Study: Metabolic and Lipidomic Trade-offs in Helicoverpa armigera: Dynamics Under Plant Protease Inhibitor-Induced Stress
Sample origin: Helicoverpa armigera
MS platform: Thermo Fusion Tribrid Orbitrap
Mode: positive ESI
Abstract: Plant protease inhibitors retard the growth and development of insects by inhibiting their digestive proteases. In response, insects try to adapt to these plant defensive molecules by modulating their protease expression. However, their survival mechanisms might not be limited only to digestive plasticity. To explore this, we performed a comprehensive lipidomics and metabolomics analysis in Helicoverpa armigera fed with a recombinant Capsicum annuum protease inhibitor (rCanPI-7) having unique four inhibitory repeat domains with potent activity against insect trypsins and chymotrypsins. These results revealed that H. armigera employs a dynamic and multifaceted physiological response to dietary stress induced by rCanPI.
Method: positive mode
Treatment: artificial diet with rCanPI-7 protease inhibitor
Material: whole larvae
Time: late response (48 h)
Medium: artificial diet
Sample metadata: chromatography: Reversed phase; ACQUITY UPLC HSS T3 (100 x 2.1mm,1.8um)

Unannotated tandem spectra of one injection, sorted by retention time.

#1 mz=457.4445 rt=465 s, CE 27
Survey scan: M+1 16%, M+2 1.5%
TOP [> 50 %]	457.441
HIGH [20–50 %]	200.199 284.264
MID [5–20 %]	201.203 283.261
LOW [≤ 5 %]	256.234 228.231 229.234 255.230 218.210 401.221 102.091 219.213

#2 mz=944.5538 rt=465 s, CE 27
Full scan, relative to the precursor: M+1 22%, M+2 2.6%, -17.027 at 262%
TOP [> 50 %]	338.275 337.271
HIGH [20–50 %]	339.278
MID [5–20 %]	148.843
LOW [≤ 5 %]	95.085 81.069 148.853 148.834 109.100

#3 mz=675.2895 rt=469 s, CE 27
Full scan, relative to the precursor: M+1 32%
TOP [> 50 %]	164.919 232.906
HIGH [20–50 %]	142.938
MID [5–20 %]	295.149 261.144
LOW [≤ 5 %]	551.306

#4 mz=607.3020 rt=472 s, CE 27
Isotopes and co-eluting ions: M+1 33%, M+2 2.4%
TOP [> 50 %]	164.919
MID [5–20 %]	142.938

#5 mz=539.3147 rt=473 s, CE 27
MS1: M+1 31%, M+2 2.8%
TOP [> 50 %]	142.938

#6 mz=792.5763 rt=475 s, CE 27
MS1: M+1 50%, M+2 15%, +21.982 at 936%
TOP [> 50 %]	184.072
MID [5–20 %]	792.570
LOW [≤ 5 %]	86.096

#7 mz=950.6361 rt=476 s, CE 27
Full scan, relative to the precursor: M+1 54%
TOP [> 50 %]	259.167
LOW [≤ 5 %]	203.105

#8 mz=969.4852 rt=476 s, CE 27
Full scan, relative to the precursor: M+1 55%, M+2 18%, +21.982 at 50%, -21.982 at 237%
TOP [> 50 %]	633.213 337.271 278.939 615.202
HIGH [20–50 %]	461.202 296.949
MID [5–20 %]	408.709 198.973 969.477 408.675 531.936 568.415 513.457 419.029 639.743 108.118 94.021 217.967 460.965 125.113

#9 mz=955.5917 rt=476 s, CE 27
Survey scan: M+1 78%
TOP [> 50 %]	955.583
LOW [≤ 5 %]	164.920 880.403 121.025 819.520 392.818 355.230 872.437 114.955 83.872 520.041 91.081

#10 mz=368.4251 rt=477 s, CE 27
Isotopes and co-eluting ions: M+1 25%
TOP [> 50 %]	368.422
LOW [≤ 5 %]	173.504

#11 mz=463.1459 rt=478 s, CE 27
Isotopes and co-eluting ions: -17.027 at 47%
TOP [> 50 %]	360.026
HIGH [20–50 %]	359.025 430.086 342.015
MID [5–20 %]	91.057 149.044 167.054 341.015
LOW [≤ 5 %]	225.041 343.994 168.053

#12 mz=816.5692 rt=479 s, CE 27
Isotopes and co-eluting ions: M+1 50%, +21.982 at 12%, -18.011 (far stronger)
TOP [> 50 %]	184.072
MID [5–20 %]	185.075
LOW [≤ 5 %]	186.076 86.096

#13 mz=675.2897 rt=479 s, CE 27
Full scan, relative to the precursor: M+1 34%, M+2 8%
TOP [> 50 %]	164.919 232.906
MID [5–20 %]	142.938
LOW [≤ 5 %]	184.072 551.304

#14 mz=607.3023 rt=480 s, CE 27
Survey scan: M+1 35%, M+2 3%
TOP [> 50 %]	164.919
MID [5–20 %]	142.938

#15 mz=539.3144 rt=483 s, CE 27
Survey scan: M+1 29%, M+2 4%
TOP [> 50 %]	142.938

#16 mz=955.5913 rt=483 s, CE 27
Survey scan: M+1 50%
TOP [> 50 %]	955.584
LOW [≤ 5 %]	636.461 409.059 528.470 409.029 558.634 233.233 568.531 474.515 397.770 156.090 221.017 105.917 192.807

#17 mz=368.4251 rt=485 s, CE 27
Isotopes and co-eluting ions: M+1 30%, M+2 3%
TOP [> 50 %]	368.422
LOW [≤ 5 %]	173.504

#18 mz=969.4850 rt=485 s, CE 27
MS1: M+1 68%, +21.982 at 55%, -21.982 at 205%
TOP [> 50 %]	337.271 633.213 278.939
HIGH [20–50 %]	615.204 296.949 461.201
MID [5–20 %]	198.973 969.477 409.278 479.211 409.252 131.044 837.489 478.096 442.428 784.868 776.988 458.448 105.905 450.122 297.699

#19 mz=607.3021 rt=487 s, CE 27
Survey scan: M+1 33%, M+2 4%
TOP [> 50 %]	164.919
MID [5–20 %]	142.938

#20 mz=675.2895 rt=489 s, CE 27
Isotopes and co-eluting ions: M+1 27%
TOP [> 50 %]	164.919 232.906
HIGH [20–50 %]	142.938
MID [5–20 %]	184.072

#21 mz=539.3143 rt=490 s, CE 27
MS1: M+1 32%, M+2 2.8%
TOP [> 50 %]	142.938

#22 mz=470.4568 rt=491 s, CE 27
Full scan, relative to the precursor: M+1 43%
TOP [> 50 %]	470.453
MID [5–20 %]	200.199 283.261 297.277 214.215 186.183 311.291
LOW [≤ 5 %]	242.245 241.214 89.059 228.231 133.085 269.244 458.701 406.725 373.717 423.883 108.921

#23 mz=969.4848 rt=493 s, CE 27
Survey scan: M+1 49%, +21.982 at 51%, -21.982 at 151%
TOP [> 50 %]	337.271 633.212 278.938
HIGH [20–50 %]	615.202 296.948 461.202 198.972
MID [5–20 %]	969.476 479.211 637.431 301.780 513.254 468.485 636.069 405.740 167.907 126.038 488.525 262.293 430.154 248.098

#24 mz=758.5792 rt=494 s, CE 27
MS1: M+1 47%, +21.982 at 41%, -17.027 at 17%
TOP [> 50 %]	184.072 279.230
MID [5–20 %]	599.495 261.220 95.085 265.250 297.240
LOW [≤ 5 %]	81.069 86.096 123.116

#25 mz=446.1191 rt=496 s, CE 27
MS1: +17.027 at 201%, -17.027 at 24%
TOP [> 50 %]	360.026
HIGH [20–50 %]	359.025 91.057 167.054
MID [5–20 %]	149.044 342.015 343.995 325.984 168.053 150.043 341.015 225.041 133.085
LOW [≤ 5 %]	89.059 102.067 246.862 262.000 115.049 92.056 94.958

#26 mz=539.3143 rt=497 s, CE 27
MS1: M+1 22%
TOP [> 50 %]	142.938

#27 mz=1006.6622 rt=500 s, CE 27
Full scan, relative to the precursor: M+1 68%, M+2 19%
TOP [> 50 %]	635.244 415.172 487.191
HIGH [20–50 %]	377.193 321.131 525.245 581.307 543.255 469.182 527.296 599.319 471.234 691.307 563.223 653.256 259.166
MID [5–20 %]	747.364 711.443 619.286 709.314 731.413 675.346 655.380 557.817 352.077 124.837 603.302 336.372

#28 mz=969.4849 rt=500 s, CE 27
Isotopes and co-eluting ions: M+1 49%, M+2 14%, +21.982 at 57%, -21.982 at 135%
TOP [> 50 %]	337.271 633.213 278.938
HIGH [20–50 %]	615.201 296.949 461.200
MID [5–20 %]	969.475 198.972 479.212 553.249 691.455 703.157 322.934 406.949 508.786 209.804 105.097

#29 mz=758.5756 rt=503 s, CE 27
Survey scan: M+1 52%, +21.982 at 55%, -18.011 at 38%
TOP [> 50 %]	184.072
HIGH [20–50 %]	279.230
MID [5–20 %]	599.499
LOW [≤ 5 %]	261.220 297.240 123.116

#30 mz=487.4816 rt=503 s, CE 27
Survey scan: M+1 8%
TOP [> 50 %]	487.478
MID [5–20 %]	257.265 258.268 257.236 256.233 256.261 259.271 258.239
LOW [≤ 5 %]	255.230 276.279

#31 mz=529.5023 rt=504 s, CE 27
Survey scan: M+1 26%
TOP [> 50 %]	529.498
LOW [≤ 5 %]	284.264 301.290 256.233 255.230 273.259 272.257 244.225 312.295 300.287 283.261 311.291 245.229 467.462 200.199 201.203 344.047 153.846 193.983 194.108

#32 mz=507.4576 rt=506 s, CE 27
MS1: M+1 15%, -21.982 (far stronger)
TOP [> 50 %]	507.454
HIGH [20–50 %]	257.265 256.261
LOW [≤ 5 %]	228.230 377.902 109.100 195.098 331.177 379.997 326.268 262.234 108.074

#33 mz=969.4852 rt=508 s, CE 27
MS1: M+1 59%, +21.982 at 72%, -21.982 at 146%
TOP [> 50 %]	337.271 633.213 278.938
HIGH [20–50 %]	296.948 615.204 461.201
MID [5–20 %]	198.973 969.476 479.212 95.085 460.277 393.941 211.137 82.897 480.217 245.896 110.048

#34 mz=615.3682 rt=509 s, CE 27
TOP [> 50 %]	335.217 133.100
HIGH [20–50 %]	195.098
MID [5–20 %]	147.079 235.129 333.201
LOW [≤ 5 %]	303.227 91.054 597.445 317.206

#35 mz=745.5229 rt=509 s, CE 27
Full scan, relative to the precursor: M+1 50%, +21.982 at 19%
TOP [> 50 %]	745.517
LOW [≤ 5 %]	184.072 465.279 467.294 321.238 447.268

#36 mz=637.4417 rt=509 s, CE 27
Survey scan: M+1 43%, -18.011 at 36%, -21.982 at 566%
TOP [> 50 %]	357.198 637.437
HIGH [20–50 %]	217.079
MID [5–20 %]	257.110 325.209
LOW [≤ 5 %]	339.188 355.183

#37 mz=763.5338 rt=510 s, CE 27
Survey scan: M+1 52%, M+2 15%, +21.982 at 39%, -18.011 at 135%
TOP [> 50 %]	763.527
LOW [≤ 5 %]	84.835 84.838 184.072 337.232

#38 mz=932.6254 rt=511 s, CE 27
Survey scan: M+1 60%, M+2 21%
TOP [> 50 %]	259.167
LOW [≤ 5 %]	203.105

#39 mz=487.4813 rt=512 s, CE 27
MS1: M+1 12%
TOP [> 50 %]	487.478
MID [5–20 %]	257.265 229.234 258.268 285.267 257.236 284.264
LOW [≤ 5 %]	230.237 256.233 228.230 286.270 256.261 258.239 259.271 255.230 231.239 283.261

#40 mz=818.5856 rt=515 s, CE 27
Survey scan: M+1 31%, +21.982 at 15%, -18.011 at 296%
TOP [> 50 %]	184.072
MID [5–20 %]	185.076 186.076
LOW [≤ 5 %]	635.460 86.096

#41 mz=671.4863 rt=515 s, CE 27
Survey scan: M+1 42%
TOP [> 50 %]	671.481
MID [5–20 %]	335.217 184.072 391.242
LOW [≤ 5 %]	375.248 338.274 319.221 337.271 531.363 333.201 571.394 339.279 407.122 340.282 556.044

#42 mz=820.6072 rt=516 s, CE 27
TOP [> 50 %]	184.072 637.475
MID [5–20 %]	761.467 86.096 752.518
LOW [≤ 5 %]	185.075 146.981 820.615

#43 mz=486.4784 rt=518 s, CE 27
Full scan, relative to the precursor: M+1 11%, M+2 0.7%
TOP [> 50 %]	486.475
MID [5–20 %]	229.234 284.264 228.230 257.265 285.267 256.233
LOW [≤ 5 %]	230.237 258.268 256.261 257.236 283.261 255.230 313.299 200.200 312.295

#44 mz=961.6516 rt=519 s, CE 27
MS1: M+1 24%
TOP [> 50 %]	860.414 125.068 406.030 117.931 194.190 405.825 527.264 577.544

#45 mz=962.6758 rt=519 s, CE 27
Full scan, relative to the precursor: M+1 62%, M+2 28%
TOP [> 50 %]	527.296 962.667 406.787 415.172 751.518 156.099 126.117 458.000 406.825 229.084 297.785
HIGH [20–50 %]	533.980 315.712 890.985 188.003

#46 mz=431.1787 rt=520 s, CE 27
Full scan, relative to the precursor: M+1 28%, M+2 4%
TOP [> 50 %]	431.176
LOW [≤ 5 %]	431.246 431.122 431.107

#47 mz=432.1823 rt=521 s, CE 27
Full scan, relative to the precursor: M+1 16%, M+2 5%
TOP [> 50 %]	432.179
LOW [≤ 5 %]	432.248 432.109 432.123 432.234

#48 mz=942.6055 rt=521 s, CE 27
TOP [> 50 %]	337.271
MID [5–20 %]	942.598

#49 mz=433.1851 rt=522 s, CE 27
TOP [> 50 %]	433.176
LOW [≤ 5 %]	433.106 433.247

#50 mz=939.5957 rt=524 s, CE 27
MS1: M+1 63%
TOP [> 50 %]	939.589
LOW [≤ 5 %]	661.403

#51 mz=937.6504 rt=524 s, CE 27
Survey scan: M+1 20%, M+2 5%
TOP [> 50 %]	416.175 529.303 417.178 473.241 528.300 472.237 565.230
HIGH [20–50 %]	415.172 530.304 734.422 418.179 474.241 622.295 527.296 566.232 621.291 583.240 564.229 677.357 471.236 678.359 620.289
MID [5–20 %]	733.417 585.368 586.370 582.238 584.245 676.353
